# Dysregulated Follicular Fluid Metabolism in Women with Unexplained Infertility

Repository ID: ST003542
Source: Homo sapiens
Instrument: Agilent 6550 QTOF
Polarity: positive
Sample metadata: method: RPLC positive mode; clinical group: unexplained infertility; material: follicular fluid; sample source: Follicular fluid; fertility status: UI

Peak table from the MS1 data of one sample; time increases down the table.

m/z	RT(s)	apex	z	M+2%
114.053	1046	9.0e2	-	-
199.087	1046	7.9e2	-	-
194.078	1046	7.5e2	-	-
252.139	1046	7.5e2	-	-
326.958	1046	7.2e2	-	-
123.002	1046	6.7e2	-	-
245.096	1046	6.4e2	-	-
202.077	1046	6.0e2	-	-
150.088	1046	5.8e2	-	-
203.080	1046	5.7e2	-	-
158.012	1046	5.6e2	-	-
269.033	1046	5.3e2	-	-
194.008	1046	5.1e2	-	-
420.857	1046	5.1e2	-	-
104.007	1046	4.6e2	-	-
181.059	1049	8.2e3	1	-
175.015	1049	6.2e3	-	-
161.037	1049	4.9e3	-	-
148.942	1049	3.8e3	-	-
258.039	1049	3.1e3	-	-
195.033	1049	2.9e3	-	-
191.082	1049	2.6e3	-	-
161.051	1049	2.6e3	-	-
207.077	1049	2.5e3	-	-
213.014	1049	2.3e3	-	-
175.050	1049	2.1e3	-	-
179.023	1049	1.8e3	-	-
219.112	1049	1.5e3	-	-
198.025	1049	1.3e3	-	-
271.055	1049	1.2e3	-	-
149.035	1049	9.7e2	-	-
128.949	1049	9.6e2	-	-
231.052	1049	9.5e2	-	-
256.969	1049	9.5e2	-	-
204.059	1049	8.9e2	-	-
123.016	1049	8.7e2	-	-
269.059	1049	8.4e2	-	-
220.089	1049	8.1e2	-	-
174.069	1049	7.4e2	-	-
319.013	1049	6.9e2	-	-
360.931	1049	6.7e2	-	-
326.912	1049	6.6e2	-	-
622.020	1049	5.9e2	-	-
167.140	1049	5.8e2	-	-
237.064	1049	5.7e2	-	-
317.963	1049	5.6e2	-	-
122.095	1049	5.4e2	-	-
784.573	1049	4.6e2	-	-
257.039	1052	1.7e4	-	-
255.044	1052	6.0e3	-	-
197.028	1052	4.5e3	-	-
240.025	1052	2.8e3	-	-
198.002	1052	2.4e3	-	-
238.029	1052	2.3e3	-	-
237.033	1052	2.1e3	-	-
274.979	1052	1.8e3	-	-
287.049	1052	1.7e3	-	-
139.034	1052	1.7e3	-	-
163.069	1052	1.3e3	-	-
329.025	1052	1.3e3	-	-
114.062	1052	1.2e3	-	-
300.960	1052	1.1e3	-	-
172.953	1052	1.1e3	-	-
316.966	1052	1.1e3	-	-
179.987	1052	1.0e3	-	-
136.992	1052	9.6e2	-	-
181.009	1052	9.5e2	-	-
145.034	1052	9.1e2	-	-
145.963	1052	9.0e2	-	-
183.049	1052	8.9e2	-	-
193.046	1052	8.6e2	-	-
238.990	1052	7.9e2	-	-
190.067	1052	7.7e2	-	-
215.013	1052	6.9e2	-	-
275.978	1052	6.2e2	-	-
138.988	1052	6.2e2	-	-
215.966	1052	6.2e2	-	-
185.994	1052	5.8e2	-	-
140.988	1052	5.6e2	-	-
383.325	1052	5.4e2	-	-
236.068	1052	5.2e2	-	-
458.895	1052	5.1e2	-	-
116.972	1052	4.4e2	-	-
276.975	1055	3.0e3	-	-
189.968	1055	2.9e3	-	-
239.027	1055	2.6e3	-	-
217.012	1055	2.0e3	-	-
241.044	1055	1.7e3	-	-
144.993	1055	1.5e3	-	-
273.010	1055	1.4e3	-	-
333.021	1055	1.2e3	-	-
129.099	1055	1.1e3	-	-
328.954	1055	1.0e3	-	-
153.063	1055	1.0e3	-	-
258.925	1055	9.8e2	-	-
278.968	1055	8.3e2	-	-
111.967	1055	8.1e2	-	-
156.008	1055	8.0e2	-	-
181.984	1055	7.3e2	-	-
212.018	1055	6.8e2	-	-
103.954	1055	6.0e2	-	-
418.902	1055	5.9e2	-	-
285.053	1055	5.7e2	-	-
241.953	1055	5.4e2	-	-
243.102	1055	5.0e2	-	-
161.012	1055	5.0e2	-	-
268.917	1055	4.7e2	-	-
297.070	1055	4.4e2	-	-
260.051	1055	3.6e2	-	-
199.997	1058	5.5e3	-	-
259.051	1058	2.3e3	-	-
376.894	1058	1.8e3	-	-
159.969	1058	1.7e3	-	-
122.057	1058	1.5e3	-	-
111.982	1058	1.4e3	-	-
316.009	1058	1.3e3	-	-
317.007	1058	1.3e3	-	-
256.043	1058	1.3e3	-	-
204.004	1058	1.2e3	-	-
275.006	1058	8.8e2	-	-
227.013	1058	8.7e2	-	-
335.032	1058	7.9e2	-	-
280.907	1058	7.3e2	-	-
357.056	1058	6.9e2	-	-
146.977	1058	6.6e2	-	-
284.927	1058	5.9e2	-	-
142.084	1058	4.3e2	-	-
362.862	1058	4.1e2	-	-
288.048	1058	3.6e2	-	-
214.968	1060	2.8e3	-	-
200.998	1060	1.9e3	-	-
187.000	1060	1.6e3	-	-
127.977	1060	1.2e3	-	-
132.118	1060	7.6e2	-	-
193.044	1060	7.2e2	-	-
378.936	1060	6.4e2	-	-
334.018	1060	5.0e2	-	-
172.004	1063	3.4e3	-	-
392.947	1063	7.9e2	-	-
434.852	1063	7.7e2	-	-
227.073	1063	7.4e2	-	-
171.979	1063	6.2e2	-	-
171.056	1063	6.1e2	-	-
138.961	1063	5.7e2	-	-
219.020	1063	5.6e2	-	-
139.961	1063	5.1e2	-	-
131.052	1063	4.7e2	-	-
265.056	1063	4.5e2	-	-
334.943	1063	4.0e2	-	-
293.205	1063	4.0e2	-	-
292.943	1063	3.8e2	-	-
216.966	1066	1.3e3	-	-
131.012	1066	7.9e2	-	-
141.036	1066	7.1e2	-	-
129.969	1066	5.3e2	-	-
318.006	1066	4.6e2	-	-
436.848	1066	4.1e2	-	-
234.074	1066	4.0e2	-	-
312.011	1066	3.8e2	-	-
156.975	1069	1.3e3	-	-
277.973	1069	7.5e2	-	-
132.899	1069	4.7e2	-	-
377.893	1069	4.1e2	-	-
258.964	1071	6.3e2	-	-
174.071	1071	5.6e2	-	-
142.957	1071	3.9e2	-	-
129.065	1071	3.7e2	-	-
114.982	1074	2.0e3	-	-
157.051	1074	9.5e2	-	-
123.114	1074	6.5e2	-	-
297.994	1074	6.0e2	-	-
112.954	1074	3.8e2	-	-
144.980	1076	1.2e3	-	-
192.015	1076	1.1e3	-	-
200.088	1076	6.6e2	-	-
252.105	1076	5.4e2	-	-
335.035	1076	5.1e2	-	-
345.019	1076	4.9e2	-	-
248.979	1076	3.7e2	-	-
131.927	1079	2.3e3	-	-
201.070	1079	1.0e3	-	-
165.051	1079	9.9e2	-	-
126.054	1079	9.2e2	-	-
215.016	1079	6.3e2	-	-
166.084	1079	5.2e2	-	-
102.946	1079	5.1e2	-	-
140.961	1079	4.9e2	-	-
214.049	1079	4.1e2	-	-
128.574	1079	4.0e2	-	-
339.340	1079	3.8e2	-	-
179.960	1079	3.3e2	-	-
150.939	1082	1.4e3	-	-
178.992	1082	7.8e2	-	-
192.929	1082	7.0e2	-	-
370.877	1082	5.7e2	-	-
166.048	1082	5.3e2	-	-
358.871	1082	4.8e2	-	-
340.351	1082	4.6e2	-	-
331.023	1082	4.0e2	-	-
186.018	1082	3.4e2	-	-
125.068	1085	1.0e3	-	-
100.531	1085	9.0e2	-	-
223.090	1085	4.9e2	-	-
170.021	1085	4.8e2	-	-
206.020	1085	4.5e2	-	-
196.003	1085	2.8e2	-	-
153.066	1088	7.9e2	-	-
170.046	1088	6.1e2	-	-
182.075	1088	5.5e2	-	-
199.043	1088	5.3e2	-	-
195.084	1088	5.3e2	-	-
259.049	1091	1.2e3	-	-
120.080	1091	8.6e2	-	-
156.576	1091	5.7e2	-	-
134.058	1091	5.4e2	-	-
116.105	1091	5.0e2	-	-
255.103	1091	4.1e2	-	-
149.130	1093	3.9e2	-	-
231.084	1093	3.9e2	-	-
114.965	1097	7.1e2	-	-
203.050	1097	7.0e2	-	-
268.002	1097	6.4e2	-	-
122.095	1097	4.8e2	-	-
138.987	1097	4.8e2	-	-
281.089	1097	4.7e2	-	-
179.140	1097	4.4e2	-	-
105.032	1097	3.6e2	-	-
120.048	1099	1.0e3	-	-
122.047	1099	9.4e2	-	-
127.071	1099	9.1e2	-	-
136.038	1099	5.8e2	-	-
241.010	1099	5.0e2	-	-
131.988	1099	4.7e2	-	-
101.028	1099	3.9e2	-	-
385.340	1099	3.8e2	-	-
183.910	1099	3.6e2	-	-
161.011	1103	5.7e2	-	-
137.130	1103	5.7e2	-	-
128.556	1103	5.1e2	-	-
149.997	1103	4.8e2	-	-
255.227	1103	3.2e2	-	-
109.538	1103	2.8e2	-	-
101.020	1105	5.1e2	-	-
192.061	1105	4.1e2	-	-
216.024	1105	3.8e2	-	-
243.103	1105	3.5e2	-	-
212.068	1105	2.6e2	-	-
215.019	1109	5.8e2	-	-
213.073	1109	5.4e2	-	-
221.020	1109	4.7e2	-	-
157.966	1109	4.6e2	-	-
184.985	1109	4.5e2	-	-
239.013	1111	7.8e2	-	-
265.057	1111	7.8e2	-	-
164.041	1111	7.8e2	-	-
254.895	1111	6.1e2	-	-
284.932	1111	5.9e2	-	-
146.024	1111	5.6e2	-	-
156.009	1115	7.2e2	-	-
216.060	1115	6.4e2	-	-
250.055	1115	5.5e2	-	-
211.083	1115	5.1e2	-	-
169.082	1115	5.1e2	-	-
302.957	1115	3.9e2	-	-
235.166	1115	3.7e2	-	-
140.960	1115	3.4e2	-	-
252.106	1117	6.1e2	-	-
201.097	1117	5.3e2	-	-
214.050	1117	4.7e2	-	-
165.124	1117	3.8e2	-	-
128.574	1117	3.8e2	-	-
160.015	1117	3.7e2	-	-
357.055	1120	4.2e2	-	-
136.929	1120	4.0e2	-	-
158.017	1122	8.3e2	-	-
181.012	1122	8.1e2	-	-
197.057	1122	4.5e2	-	-
249.978	1122	4.2e2	-	-
231.026	1122	4.1e2	-	-
297.238	1122	3.9e2	-	-
285.053	1122	3.9e2	-	-
190.046	1122	3.7e2	-	-
163.145	1122	2.6e2	-	-
189.033	1125	1.5e3	-	-
100.051	1125	1.0e3	-	-
144.062	1125	7.4e2	-	-
129.551	1125	6.9e2	-	-
262.927	1125	6.7e2	-	-
185.026	1125	6.3e2	-	-
368.715	1125	4.8e2	-	-
117.991	1125	4.7e2	-	-
211.130	1125	4.0e2	-	-
235.000	1125	4.0e2	-	-
333.101	1125	3.6e2	-	-
204.060	1125	3.2e2	-	-
157.131	1125	3.0e2	-	-
259.052	1129	1.2e3	-	-
142.048	1129	1.2e3	-	-
302.907	1129	1.0e3	-	-
169.085	1129	5.0e2	-	-
215.015	1129	4.3e2	-	-
223.128	1129	3.9e2	-	-
172.014	1132	1.5e3	-	-
252.898	1132	9.5e2	-	-
157.050	1132	9.5e2	-	-
253.010	1132	8.1e2	-	-
153.066	1132	7.8e2	-	-
245.096	1132	7.6e2	-	-
159.065	1132	7.4e2	-	-
360.698	1132	5.2e2	-	-
133.061	1132	4.9e2	-	-
221.149	1132	4.3e2	-	-
101.992	1132	3.9e2	-	-
127.110	1132	3.8e2	-	-
150.981	1132	3.7e2	-	-
224.125	1132	3.4e2	-	-
161.055	1134	9.3e2	-	-
120.085	1134	8.2e2	-	-
360.864	1134	5.1e2	-	-
112.005	1134	4.6e2	-	-
302.954	1134	4.4e2	-	-
227.196	1134	3.7e2	-	-
320.895	1138	8.0e2	-	-
167.067	1138	7.1e2	-	-
195.003	1138	6.0e2	-	-
128.960	1138	5.6e2	-	-
129.097	1138	5.1e2	-	-
189.066	1138	3.9e2	-	-
428.917	1138	3.8e2	-	-
297.996	1138	3.5e2	-	-
244.865	1138	3.3e2	-	-
175.144	1138	3.2e2	-	-
131.012	1143	8.5e2	-	-
316.932	1143	6.0e2	-	-
286.930	1143	5.3e2	-	-
133.983	1144	1.1e3	-	-
301.963	1144	5.7e2	-	-
155.104	1144	5.4e2	-	-
229.063	1144	5.3e2	-	-
111.008	1144	5.3e2	-	-
120.566	1144	4.8e2	-	-
242.869	1144	4.8e2	-	-
122.023	1144	4.2e2	-	-
145.996	1144	3.6e2	-	-
164.038	1147	5.6e2	-	-
259.078	1147	5.5e2	-	-
140.987	1147	4.9e2	-	-
281.243	1147	4.9e2	-	-
138.961	1147	4.7e2	-	-
300.827	1147	4.4e2	-	-
170.019	1147	4.1e2	-	-
490.766	1147	3.6e2	-	-
102.011	1147	3.6e2	-	-
204.059	1147	3.4e2	-	-
518.484	1147	3.2e2	-	-
224.996	1147	3.1e2	-	-
133.969	1152	1.5e3	-	-
120.089	1152	8.5e2	-	-
275.007	1152	5.0e2	-	-
252.798	1152	4.7e2	-	-
116.105	1152	4.2e2	-	-
128.141	1152	3.9e2	-	-
131.048	1152	3.6e2	-	-
225.181	1152	3.6e2	-	-
313.212	1152	3.4e2	-	-
238.099	1152	3.2e2	-	-
215.087	1154	9.4e2	-	-
198.093	1154	8.2e2	-	-
171.056	1154	8.0e2	-	-
120.100	1154	6.5e2	-	-
209.113	1154	5.4e2	-	-
213.074	1154	4.3e2	-	-
162.109	1154	3.3e2	-	-
194.078	1154	3.3e2	-	-
114.063	1155	8.9e2	-	-
165.051	1155	8.5e2	-	-
141.089	1155	6.4e2	-	-
197.075	1155	5.8e2	-	-
292.944	1155	4.4e2	-	-
215.018	1155	4.3e2	-	-
251.086	1155	3.9e2	-	-
120.049	1156	9.6e2	-	-
199.083	1156	9.3e2	-	-
227.075	1156	6.5e2	-	-
194.856	1156	5.9e2	-	-
174.072	1156	5.6e2	-	-
304.905	1156	5.1e2	-	-
196.068	1156	3.9e2	-	-
165.061	1158	6.8e2	-	-
129.071	1158	6.5e2	-	-
211.057	1158	5.5e2	-	-
149.130	1158	5.4e2	-	-
161.094	1158	4.4e2	-	-
243.079	1158	3.7e2	-	-
131.982	1163	7.0e2	-	-
160.093	1163	5.1e2	-	-
154.130	1163	3.7e2	-	-
230.097	1163	3.1e2	-	-
161.055	1165	9.6e2	-	-
193.045	1165	7.4e2	-	-
